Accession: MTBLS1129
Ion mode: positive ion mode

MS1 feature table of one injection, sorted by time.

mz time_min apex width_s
300.993 6.53 8.5e3 4
229.142 6.53 4.3e3 6
236.999 6.53 3.7e3 14
282.907 6.53 3.4e3 5
169.044 6.53 2.5e3 4
428.334 6.54 5.9e3 17
238.943 6.54 2.2e3 4
216.089 6.54 2.0e3 3
301.141 6.54 6.8e3 5
475.279 6.54 5.7e3 29
445.176 6.54 2.4e3 3
407.272 6.54 2.4e3 4
255.013 6.54 2.2e3 7
399.176 6.55 9.5e3 3
280.657 6.55 8.3e3 3
383.406 6.55 4.6e3 2
342.337 6.55 6.9e3 3
758.567 6.55 3.2e3 17
359.241 6.55 2.3e3 4
427.066 6.55 2.1e3 3
255.942 6.56 8.2e3 5
337.107 6.56 3.7e3 3
166.106 6.56 2.4e3 23
234.040 6.56 3.9e3 8
218.151 6.56 3.8e3 4
371.101 6.56 3.1e3 3
355.068 6.56 2.7e3 3
156.988 6.56 2.1e3 18
125.083 6.57 5.3e3 3
246.125 6.57 5.2e3 5
326.377 6.57 4.1e3 3
515.357 6.57 3.3e3 20
510.355 6.57 2.3e3 6
236.070 6.57 2.2e3 12
524.294 6.58 2.7e3 9
605.554 6.58 6.1e3 2
124.959 6.58 3.1e3 3
758.562 6.58 3.0e3 2
629.548 6.58 2.4e3 32
166.101 6.58 2.3e3 3
